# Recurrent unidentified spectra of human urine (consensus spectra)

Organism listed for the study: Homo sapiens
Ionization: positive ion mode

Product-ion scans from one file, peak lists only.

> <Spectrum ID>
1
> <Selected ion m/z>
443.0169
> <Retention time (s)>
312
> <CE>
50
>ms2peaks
56.049 (3)
56.964 (33)
70.065 (4)
100.075 (6)
124.991 (5)
143.001 (12)
153.022 (12)
154.932 (9)
158.996 (3)
161.012 (15)
164.920 (5)
168.981 (21)
171.033 (100)
172.942 (35)
186.991 (57)
189.043 (96)
190.953 (14)
205.002 (28)
207.054 (18)
212.970 (10)
230.981 (8)

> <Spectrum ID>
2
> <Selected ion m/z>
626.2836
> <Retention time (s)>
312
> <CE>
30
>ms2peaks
70.062 (91)
86.057 (22)
116.067 (49)
157.094 (11)
171.074 (20)
173.089 (9)
185.089 (9)
268.127 (12)
286.138 (69)
383.191 (100)
384.194 (14)
435.190 (19)
438.197 (9)
448.198 (42)
448.698 (13)
469.720 (15)
483.716 (57)
484.218 (22)
504.723 (11)
533.232 (11)
540.240 (20)
553.261 (36)
554.264 (9)
554.764 (9)
568.752 (16)
590.765 (16)
617.279 (8)
626.283 (16)

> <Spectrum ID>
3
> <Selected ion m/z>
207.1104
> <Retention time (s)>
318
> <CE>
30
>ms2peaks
55.934 (1)
56.964 (9)
84.959 (12)
85.028 (2)
91.054 (1)
102.970 (2)
111.960 (1)
113.963 (1)
116.964 (1)
124.991 (1)
129.971 (1)
132.068 (1)
138.063 (1)
143.001 (5)
160.039 (1)
160.954 (2)
161.012 (11)
162.055 (3)
166.032 (1)
178.965 (1)
179.023 (3)
185.013 (1)
207.110 (100)

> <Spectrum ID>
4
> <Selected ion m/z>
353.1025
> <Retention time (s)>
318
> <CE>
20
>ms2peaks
170.049 (10)
177.066 (3)
177.102 (3)
188.060 (16)
196.028 (12)
199.021 (4)
214.039 (100)
232.050 (73)
265.123 (9)
283.133 (84)
296.081 (5)
301.144 (8)
309.112 (20)
314.092 (4)
327.123 (4)
353.103 (86)

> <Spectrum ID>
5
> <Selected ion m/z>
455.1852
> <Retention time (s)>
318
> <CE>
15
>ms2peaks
59.006 (3)
91.989 (6)
126.066 (6)
134.033 (5)
145.050 (8)
150.829 (6)
178.225 (10)
221.025 (6)
260.111 (8)
279.121 (11)
363.066 (5)
407.766 (6)
415.508 (6)
419.301 (6)
444.425 (6)
455.185 (100)

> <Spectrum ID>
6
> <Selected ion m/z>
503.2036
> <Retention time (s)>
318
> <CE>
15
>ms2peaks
327.171 (100)
503.203 (64)

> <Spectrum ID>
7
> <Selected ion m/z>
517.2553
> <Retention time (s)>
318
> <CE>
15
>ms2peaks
420.745 (7)
464.259 (10)
464.761 (4)
473.265 (100)
473.766 (44)
495.260 (10)
495.760 (3)
517.253 (4)

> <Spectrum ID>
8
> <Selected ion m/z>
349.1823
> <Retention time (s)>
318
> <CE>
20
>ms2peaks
96.867 (2)
98.119 (2)
123.012 (2)
127.052 (1)
140.904 (2)
207.215 (1)
215.859 (1)
221.129 (8)
225.018 (2)
226.016 (2)
233.070 (6)
312.190 (2)
331.192 (2)
349.184 (100)

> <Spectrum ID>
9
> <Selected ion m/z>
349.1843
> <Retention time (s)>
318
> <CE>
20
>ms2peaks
75.953 (1)
135.979 (1)
156.077 (3)
181.061 (1)
189.044 (1)
191.059 (3)
217.080 (1)
225.017 (7)
226.015 (3)
231.863 (1)
233.070 (1)
245.071 (1)
252.040 (1)
261.065 (2)
273.063 (1)
289.059 (2)
291.136 (1)
349.184 (100)

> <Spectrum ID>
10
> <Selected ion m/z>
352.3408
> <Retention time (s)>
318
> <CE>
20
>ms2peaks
57.070 (5)
73.047 (11)
75.026 (20)
77.042 (8)
87.063 (5)
91.058 (17)
93.037 (33)
97.101 (5)
105.073 (9)
119.089 (9)
133.104 (5)
145.105 (6)
147.120 (6)
152.032 (10)
153.035 (5)
176.071 (8)
202.127 (10)
222.020 (23)
223.023 (26)
224.016 (7)
231.214 (4)
245.230 (7)
259.246 (7)
288.969 (12)
307.975 (5)
311.314 (8)
329.324 (100)
352.340 (21)

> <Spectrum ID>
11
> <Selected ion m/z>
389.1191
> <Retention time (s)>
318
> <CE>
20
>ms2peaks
61.040 (100)
149.060 (10)
213.074 (6)
213.123 (9)
317.114 (6)
389.114 (5)

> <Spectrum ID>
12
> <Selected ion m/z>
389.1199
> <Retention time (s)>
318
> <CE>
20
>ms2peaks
61.040 (100)
213.074 (4)
225.017 (5)
233.070 (3)

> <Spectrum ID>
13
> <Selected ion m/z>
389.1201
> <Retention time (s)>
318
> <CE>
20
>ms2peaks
61.040 (100)
213.074 (4)
213.124 (4)
225.017 (3)

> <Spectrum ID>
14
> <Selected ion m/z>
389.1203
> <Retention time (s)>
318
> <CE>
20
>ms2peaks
61.040 (100)
213.074 (3)
225.017 (3)

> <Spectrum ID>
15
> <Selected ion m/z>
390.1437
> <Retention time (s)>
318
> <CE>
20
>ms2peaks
61.040 (3)
144.923 (2)
154.992 (2)
178.227 (4)
214.048 (3)
214.108 (2)
225.017 (5)
233.070 (52)
234.816 (2)
251.081 (16)
269.008 (5)
288.014 (2)
288.969 (4)
311.119 (2)
317.888 (2)
329.324 (2)
330.991 (5)
345.073 (2)
390.144 (100)

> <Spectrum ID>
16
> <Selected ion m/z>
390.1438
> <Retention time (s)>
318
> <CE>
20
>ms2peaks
122.046 (2)
132.889 (2)
134.848 (2)
204.001 (2)
225.017 (12)
228.219 (2)
233.070 (46)
251.081 (13)
259.975 (2)
266.084 (2)
269.007 (6)
272.730 (2)
286.051 (2)
287.019 (4)
288.015 (4)
288.968 (3)
305.856 (2)
307.938 (2)
330.991 (4)
336.052 (2)
347.067 (2)
367.973 (3)
390.144 (100)

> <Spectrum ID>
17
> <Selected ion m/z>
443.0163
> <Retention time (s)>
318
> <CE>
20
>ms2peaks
141.100 (7)
189.042 (31)
199.986 (12)
205.001 (6)
207.053 (30)
243.977 (7)
244.984 (5)
257.069 (34)
267.105 (12)
268.999 (15)
269.969 (5)
270.964 (9)
275.079 (19)
283.048 (30)
286.972 (5)
287.010 (50)
287.042 (7)
287.966 (22)
288.974 (8)
301.059 (100)
302.062 (8)
305.977 (14)
310.937 (22)
312.067 (4)
319.069 (12)
327.038 (14)
328.948 (52)
345.048 (20)

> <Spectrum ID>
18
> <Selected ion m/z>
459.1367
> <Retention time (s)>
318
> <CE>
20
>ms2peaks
63.075 (5)
76.971 (4)
124.168 (5)
181.836 (5)
283.012 (7)
283.106 (100)
298.704 (5)
301.097 (5)
333.240 (4)
357.198 (4)
459.139 (87)

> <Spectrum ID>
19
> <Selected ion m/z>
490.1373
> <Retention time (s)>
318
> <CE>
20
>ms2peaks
177.055 (100)
178.225 (4)
182.081 (3)
369.118 (6)

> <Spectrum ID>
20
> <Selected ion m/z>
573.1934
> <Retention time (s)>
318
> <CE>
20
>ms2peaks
183.990 (3)
223.144 (4)
251.140 (3)
397.161 (100)
399.177 (5)
573.193 (25)

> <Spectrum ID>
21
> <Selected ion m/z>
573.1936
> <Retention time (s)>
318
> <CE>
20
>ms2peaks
223.145 (5)
251.139 (3)
397.161 (100)
399.178 (3)
573.193 (29)

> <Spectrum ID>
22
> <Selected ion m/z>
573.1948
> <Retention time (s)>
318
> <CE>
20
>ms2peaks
178.226 (6)
223.144 (5)
397.161 (100)
399.177 (3)
573.194 (28)

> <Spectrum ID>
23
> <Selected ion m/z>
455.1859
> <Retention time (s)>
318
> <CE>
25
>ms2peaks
196.134 (100)
214.144 (6)
279.121 (5)
318.171 (11)
334.165 (36)
375.008 (4)
437.174 (6)
455.185 (62)

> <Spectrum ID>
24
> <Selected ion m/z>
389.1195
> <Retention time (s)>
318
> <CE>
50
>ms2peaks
61.040 (100)
84.081 (3)

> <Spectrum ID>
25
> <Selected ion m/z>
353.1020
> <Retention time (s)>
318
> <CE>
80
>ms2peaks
55.054 (4)
56.965 (100)
74.975 (3)
83.976 (9)
101.986 (8)
119.997 (4)
127.006 (3)
140.038 (8)
141.022 (5)
158.049 (9)
159.033 (7)
168.033 (4)
186.043 (4)
188.060 (5)

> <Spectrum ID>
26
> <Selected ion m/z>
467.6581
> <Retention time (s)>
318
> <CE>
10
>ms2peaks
55.063 (1)
60.991 (1)
148.918 (1)
210.888 (1)
222.063 (1)
223.135 (1)
268.852 (1)
280.895 (1)
395.129 (1)
429.996 (1)
456.712 (1)
467.658 (100)

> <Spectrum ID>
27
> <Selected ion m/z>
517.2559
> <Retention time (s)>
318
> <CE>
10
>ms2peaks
86.107 (4)
124.954 (3)
178.225 (12)
185.889 (4)
224.927 (4)
240.735 (4)
247.905 (4)
249.272 (3)
320.185 (4)
353.417 (4)
369.423 (3)
370.229 (3)
382.172 (4)
408.964 (4)
423.380 (4)
452.778 (4)
453.692 (4)
457.109 (3)
464.259 (4)
473.266 (100)
473.767 (34)
486.256 (5)
486.759 (5)
495.261 (60)
495.762 (25)
508.254 (4)
510.575 (5)
517.255 (74)

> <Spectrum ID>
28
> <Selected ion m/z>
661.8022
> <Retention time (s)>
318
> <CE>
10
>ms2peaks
141.173 (1)
244.770 (1)
266.062 (1)
274.045 (1)
329.688 (1)
661.802 (100)

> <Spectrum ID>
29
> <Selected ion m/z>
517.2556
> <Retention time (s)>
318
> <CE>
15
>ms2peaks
274.092 (4)
275.096 (5)
420.744 (11)
464.261 (15)
464.761 (3)
473.265 (100)
473.767 (42)
495.260 (12)
495.761 (8)
517.257 (6)

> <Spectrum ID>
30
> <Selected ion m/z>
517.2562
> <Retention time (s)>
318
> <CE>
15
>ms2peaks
90.123 (3)
196.968 (3)
324.979 (3)
341.054 (4)
341.090 (4)
343.020 (3)
350.930 (3)
391.125 (3)
420.745 (5)
464.024 (3)
464.261 (11)
464.764 (5)
465.720 (3)
473.266 (100)
473.767 (38)
495.261 (10)
495.762 (7)
517.256 (4)

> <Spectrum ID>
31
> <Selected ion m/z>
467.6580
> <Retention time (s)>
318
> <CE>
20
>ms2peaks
91.123 (3)
117.934 (3)
130.098 (3)
142.950 (3)
178.229 (4)
224.131 (3)
228.258 (3)
250.249 (2)
291.084 (3)
292.075 (6)
292.118 (4)
293.089 (4)
299.870 (3)
306.365 (3)
322.101 (4)
346.705 (3)
366.118 (6)
394.658 (5)
395.130 (27)
420.761 (3)
467.657 (100)

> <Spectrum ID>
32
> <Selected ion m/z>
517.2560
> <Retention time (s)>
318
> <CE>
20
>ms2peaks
178.225 (4)
341.054 (3)
420.745 (17)
464.261 (18)
464.759 (6)
473.266 (100)
473.767 (43)

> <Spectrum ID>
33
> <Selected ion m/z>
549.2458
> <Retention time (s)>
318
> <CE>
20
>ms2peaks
70.065 (13)
146.086 (3)
157.097 (3)
170.847 (2)
185.092 (7)
229.119 (60)
242.738 (2)
249.042 (6)
286.140 (6)
347.351 (3)
361.015 (3)
399.188 (46)
400.194 (3)
435.192 (4)
448.198 (5)
457.206 (4)
483.717 (30)
484.218 (8)
513.727 (17)
514.226 (3)
538.078 (3)
549.247 (100)

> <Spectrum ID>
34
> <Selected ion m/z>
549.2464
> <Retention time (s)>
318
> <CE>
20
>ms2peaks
63.903 (6)
70.065 (15)
71.908 (7)
90.052 (6)
92.957 (3)
115.854 (5)
185.092 (15)
229.118 (57)
249.041 (7)
306.160 (6)
393.935 (6)
399.188 (53)
400.191 (6)
418.259 (4)
435.737 (6)
460.454 (5)
483.718 (21)
484.219 (15)
498.808 (7)
513.729 (20)
514.226 (9)
549.247 (100)

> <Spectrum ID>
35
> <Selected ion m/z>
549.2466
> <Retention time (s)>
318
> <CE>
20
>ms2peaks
65.903 (3)
70.065 (13)
158.166 (4)
185.092 (8)
229.118 (56)
254.288 (4)
286.140 (4)
297.043 (4)
298.206 (4)
326.263 (3)
347.130 (4)
348.657 (3)
352.950 (3)
387.428 (3)
387.857 (4)
399.187 (48)
400.191 (5)
435.191 (6)
441.158 (3)
441.285 (3)
448.201 (7)
483.718 (28)
484.220 (13)
513.730 (14)
523.209 (3)
528.788 (3)
540.239 (5)
549.247 (100)

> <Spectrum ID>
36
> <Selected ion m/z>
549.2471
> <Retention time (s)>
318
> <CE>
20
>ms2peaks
70.065 (19)
70.902 (5)
107.082 (6)
185.092 (10)
229.118 (89)
361.782 (5)
399.187 (62)
403.944 (7)
448.202 (7)
483.717 (47)
484.218 (11)
513.731 (16)
514.230 (8)
549.247 (100)

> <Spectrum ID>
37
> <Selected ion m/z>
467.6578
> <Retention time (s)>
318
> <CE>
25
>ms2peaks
55.914 (8)
55.972 (15)
57.991 (8)
85.890 (15)
225.019 (15)
240.086 (17)
251.128 (14)
253.226 (15)
274.994 (14)
281.842 (14)
291.048 (23)
291.082 (100)
291.133 (15)
292.078 (39)
292.116 (20)
293.089 (19)
322.101 (25)
366.118 (23)
382.069 (14)
395.130 (80)
400.916 (15)
426.268 (14)
440.154 (15)
467.655 (75)

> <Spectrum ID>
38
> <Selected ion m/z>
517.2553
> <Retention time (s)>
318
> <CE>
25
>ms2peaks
58.953 (4)
82.079 (4)
275.096 (4)
341.054 (5)
350.670 (4)
379.701 (4)
399.734 (8)
400.234 (7)
403.003 (4)
411.739 (13)
420.745 (51)
421.244 (18)
427.919 (4)
429.746 (5)
442.264 (6)
452.255 (5)
458.262 (8)
464.261 (29)
464.757 (20)
465.253 (4)
473.266 (100)
473.767 (31)
473.937 (4)

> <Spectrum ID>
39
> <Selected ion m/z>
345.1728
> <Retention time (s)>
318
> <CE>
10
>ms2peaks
178.228 (7)
299.144 (4)
309.843 (16)
315.846 (100)
316.180 (42)
318.836 (6)
328.205 (4)
330.843 (22)
331.179 (5)
333.166 (9)
345.172 (27)

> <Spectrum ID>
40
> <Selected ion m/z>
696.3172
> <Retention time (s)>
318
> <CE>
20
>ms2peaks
60.913 (2)
60.960 (2)
127.855 (4)
136.941 (5)
149.142 (4)
187.108 (15)
228.134 (9)
250.246 (5)
254.871 (5)
264.321 (4)
284.341 (5)
347.193 (23)
350.905 (4)
420.260 (4)
431.214 (10)
460.120 (3)
512.053 (5)
524.061 (5)
536.462 (5)
550.273 (18)
585.198 (5)
593.047 (5)
673.183 (4)
696.317 (100)

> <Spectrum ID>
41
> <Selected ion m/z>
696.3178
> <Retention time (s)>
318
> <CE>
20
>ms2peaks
73.061 (4)
75.054 (4)
102.871 (4)
116.873 (4)
122.971 (6)
146.078 (5)
187.108 (12)
341.708 (3)
344.090 (3)
347.193 (9)
357.315 (4)
370.879 (5)
391.782 (5)
397.974 (3)
438.867 (5)
449.447 (5)
488.440 (5)
550.274 (10)
572.763 (6)
669.241 (5)
696.318 (100)

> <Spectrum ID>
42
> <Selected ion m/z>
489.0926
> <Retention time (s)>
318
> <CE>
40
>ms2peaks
99.859 (4)
100.868 (4)
114.066 (5)
178.227 (6)
180.088 (28)
181.092 (13)
185.012 (35)
203.023 (100)
219.256 (4)
221.033 (21)
227.023 (8)
230.050 (4)
239.060 (5)
245.034 (7)
274.954 (4)
275.044 (4)
288.970 (4)
313.061 (6)
313.136 (4)
328.966 (4)
373.973 (4)
428.156 (4)
471.977 (4)

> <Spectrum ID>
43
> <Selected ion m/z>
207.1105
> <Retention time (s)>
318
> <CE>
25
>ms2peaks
120.081 (1)
144.081 (1)
161.115 (1)
207.111 (100)

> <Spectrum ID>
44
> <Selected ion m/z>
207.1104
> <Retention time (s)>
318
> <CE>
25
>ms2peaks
120.081 (1)
207.110 (100)

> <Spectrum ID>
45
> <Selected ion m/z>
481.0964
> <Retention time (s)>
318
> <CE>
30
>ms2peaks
74.035 (5)
105.049 (5)
134.008 (5)
196.029 (17)
212.990 (10)
214.039 (100)
232.050 (42)
249.042 (4)
255.102 (6)
280.032 (11)
281.082 (56)
295.062 (7)
299.092 (14)
305.001 (4)
305.089 (8)
323.102 (8)
325.071 (7)
357.043 (53)
360.135 (6)
377.778 (5)
394.097 (6)
404.052 (5)
411.286 (5)
427.821 (5)
448.131 (5)

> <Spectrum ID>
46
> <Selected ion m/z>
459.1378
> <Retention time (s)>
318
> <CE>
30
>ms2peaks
199.021 (3)
227.023 (4)
245.033 (5)
283.105 (100)
288.969 (4)
459.138 (15)

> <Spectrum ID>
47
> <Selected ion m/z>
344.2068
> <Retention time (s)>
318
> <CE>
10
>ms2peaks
168.065 (4)
326.910 (1)
344.207 (100)

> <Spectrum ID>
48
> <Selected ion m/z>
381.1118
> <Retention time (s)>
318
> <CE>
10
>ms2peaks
205.079 (1)
381.112 (100)

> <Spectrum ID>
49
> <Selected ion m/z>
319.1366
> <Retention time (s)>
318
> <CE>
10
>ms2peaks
227.089 (1)
319.137 (100)

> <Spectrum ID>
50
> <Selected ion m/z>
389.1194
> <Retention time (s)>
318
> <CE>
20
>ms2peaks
61.040 (100)
213.074 (4)
213.124 (3)
317.114 (4)

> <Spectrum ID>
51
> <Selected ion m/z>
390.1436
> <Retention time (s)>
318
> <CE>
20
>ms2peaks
61.040 (3)
179.070 (2)
207.054 (2)
225.017 (5)
233.070 (50)
238.019 (2)
251.081 (12)
269.007 (3)
288.015 (3)
390.144 (100)
